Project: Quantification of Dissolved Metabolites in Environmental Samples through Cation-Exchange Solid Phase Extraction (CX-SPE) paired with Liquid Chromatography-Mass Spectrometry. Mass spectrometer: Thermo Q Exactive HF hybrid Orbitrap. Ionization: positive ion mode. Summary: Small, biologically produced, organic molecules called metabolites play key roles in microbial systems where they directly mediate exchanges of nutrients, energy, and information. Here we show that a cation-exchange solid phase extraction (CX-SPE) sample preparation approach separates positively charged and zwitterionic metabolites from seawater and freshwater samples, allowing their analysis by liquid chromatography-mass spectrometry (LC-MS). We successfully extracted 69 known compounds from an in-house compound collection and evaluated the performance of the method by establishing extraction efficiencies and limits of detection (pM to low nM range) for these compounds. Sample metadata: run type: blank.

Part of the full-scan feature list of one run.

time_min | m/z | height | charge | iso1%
20.76 | 147.055 | 1.6e4 | - | -
20.76 | 186.952 | 1.6e4 | - | -
20.76 | 304.175 | 1.3e4 | - | -
20.80 | 178.986 | 3.4e4 | - | -
20.80 | 119.082 | 2.7e4 | - | -
20.80 | 180.982 | 1.4e4 | - | -
20.81 | 292.876 | 5.2e4 | - | -
20.81 | 286.859 | 2.4e4 | - | -
20.81 | 164.971 | 1.7e4 | - | -
20.81 | 232.912 | 1.6e4 | - | -
20.81 | 206.046 | 1.4e4 | - | -
20.81 | 270.909 | 1.3e4 | - | -
20.81 | 418.893 | 1.3e4 | - | -
20.83 | 270.885 | 1.0e5 | - | -
20.83 | 230.916 | 4.6e4 | - | -
20.83 | 139.988 | 4.1e4 | - | -
20.83 | 193.002 | 3.1e4 | - | -
20.83 | 290.884 | 2.9e4 | - | -
20.83 | 208.934 | 2.6e4 | - | -
20.83 | 115.964 | 2.2e4 | - | -
20.83 | 214.984 | 1.8e4 | - | -
20.83 | 210.930 | 1.4e4 | - | -
20.83 | 209.013 | 1.3e4 | - | -
20.84 | 252.928 | 1.5e4 | - | -
20.86 | 141.051 | 1.4e4 | - | -
20.86 | 111.039 | 1.3e4 | - | -
20.86 | 152.047 | 1.3e4 | - | -
20.88 | 194.997 | 1.7e4 | - | -
20.89 | 222.950 | 1.4e4 | - | -
20.94 | 200.968 | 1.6e4 | - | -
20.94 | 101.079 | 1.3e4 | - | -
20.96 | 181.033 | 9.1e4 | - | -
20.96 | 296.918 | 4.7e4 | - | -
20.96 | 285.228 | 1.8e4 | - | -
20.96 | 398.840 | 1.6e4 | - | -
20.96 | 97.051 | 1.3e4 | - | -
20.97 | 238.888 | 2.3e4 | - | -
20.97 | 154.990 | 1.4e4 | - | -
20.97 | 334.865 | 1.4e4 | - | -
20.99 | 318.900 | 5.2e4 | - | -
20.99 | 250.892 | 4.7e4 | - | -
20.99 | 226.904 | 3.5e4 | - | -
21.01 | 326.851 | 2.2e4 | - | -
21.01 | 332.869 | 2.1e4 | - | -
21.01 | 402.016 | 2.1e4 | - | -
21.01 | 124.039 | 1.7e4 | - | -
21.01 | 375.937 | 1.7e4 | - | -
21.01 | 158.986 | 1.4e4 | - | -
21.01 | 139.095 | 1.3e4 | - | -
21.01 | 370.962 | 1.3e4 | - | -
21.01 | 399.891 | 1.3e4 | - | -
21.02 | 378.901 | 1.3e4 | - | -
21.04 | 474.268 | 1.5e4 | - | -
21.07 | 218.936 | 2.8e4 | - | -
21.07 | 308.886 | 2.6e4 | - | -
21.07 | 137.050 | 1.4e4 | - | -
21.09 | 140.959 | 3.7e4 | - | -
21.09 | 228.902 | 1.3e4 | - | -
21.11 | 78.956 | 3.9e4 | - | -
21.11 | 126.078 | 2.5e4 | - | -
21.12 | 120.941 | 1.5e4 | - | -
21.14 | 203.956 | 3.2e4 | - | -
21.14 | 416.842 | 1.3e4 | - | -
21.15 | 402.883 | 3.4e4 | - | -
21.15 | 136.950 | 3.2e4 | - | -
21.15 | 273.146 | 1.5e4 | - | -
21.15 | 322.867 | 1.2e4 | - | -
21.17 | 380.875 | 3.3e4 | - | -
21.19 | 262.872 | 2.0e4 | - | -
21.19 | 296.926 | 1.8e4 | - | -
21.19 | 103.956 | 1.7e4 | - | -
21.20 | 162.929 | 6.2e4 | - | -
21.20 | 197.017 | 2.5e4 | - | -
21.20 | 146.926 | 2.0e4 | - | -
21.22 | 180.102 | 1.3e4 | - | -
21.22 | 442.859 | 1.2e4 | - | -
21.22 | 191.018 | 1.2e4 | - | -
21.25 | 380.900 | 2.7e4 | - | -
21.25 | 144.934 | 1.5e4 | - | -
21.28 | 464.883 | 1.9e4 | - | -
21.28 | 85.051 | 1.4e4 | - | -
21.30 | 186.912 | 3.9e4 | - | -
21.30 | 189.020 | 2.3e4 | - | -
21.30 | 167.013 | 1.3e4 | - | -
21.30 | 366.874 | 1.2e4 | - | -
21.32 | 180.044 | 9.6e4 | - | -
21.32 | 164.007 | 8.8e4 | - | -
21.32 | 145.076 | 6.3e4 | - | -
21.32 | 164.930 | 3.0e4 | - | -
21.32 | 424.864 | 2.1e4 | - | -
21.32 | 221.017 | 1.9e4 | - | -
21.32 | 401.887 | 1.4e4 | - | -
21.33 | 340.882 | 7.9e4 | - | -
21.33 | 446.846 | 2.0e4 | - | -
21.33 | 526.883 | 1.9e4 | - | -
21.35 | 374.903 | 3.2e4 | - | -
21.37 | 102.034 | 2.0e4 | - | -
21.37 | 270.894 | 1.4e4 | - | -
21.38 | 268.893 | 6.3e4 | - | -
21.40 | 476.842 | 1.3e4 | - | -
21.41 | 310.877 | 7.5e4 | - | -
21.41 | 161.050 | 5.7e4 | - | -
21.41 | 123.041 | 4.7e4 | - | -
21.41 | 157.028 | 3.5e4 | - | -
21.41 | 362.023 | 3.3e4 | - | -
21.41 | 304.860 | 2.1e4 | - | -
21.41 | 239.923 | 1.9e4 | - | -
21.41 | 452.881 | 1.7e4 | - | -
21.41 | 464.993 | 1.7e4 | - | -
21.41 | 242.914 | 1.7e4 | - | -
21.41 | 570.848 | 1.5e4 | - | -
21.41 | 137.050 | 1.4e4 | - | -
21.41 | 548.865 | 1.3e4 | - | -
21.41 | 198.055 | 1.3e4 | - | -
21.43 | 208.939 | 2.3e4 | - | -
21.43 | 356.856 | 1.4e4 | - | -
21.45 | 240.918 | 2.7e4 | - | -
21.45 | 351.937 | 1.3e4 | - | -
21.46 | 120.024 | 4.0e4 | - | -
21.46 | 102.013 | 2.1e4 | - | -
21.46 | 438.844 | 1.7e4 | - | -
21.48 | 96.958 | 4.9e4 | - | -
21.48 | 116.002 | 3.7e4 | - | -
21.50 | 82.027 | 1.4e4 | - | -
21.53 | 102.067 | 1.0e5 | - | -
21.53 | 123.067 | 9.8e4 | - | -
21.53 | 145.097 | 9.7e4 | - | -
21.53 | 148.087 | 9.6e4 | - | -
21.53 | 165.077 | 9.0e4 | - | -
21.53 | 90.055 | 8.9e4 | - | -
21.53 | 98.097 | 8.0e4 | - | -
21.53 | 143.081 | 7.5e4 | - | -
21.53 | 134.071 | 7.4e4 | - | -
21.53 | 139.087 | 7.0e4 | - | -
21.53 | 84.081 | 6.8e4 | - | -
21.53 | 74.080 | 6.3e4 | - | -
21.53 | 141.077 | 5.6e4 | - | -
21.53 | 164.082 | 4.1e4 | - | -
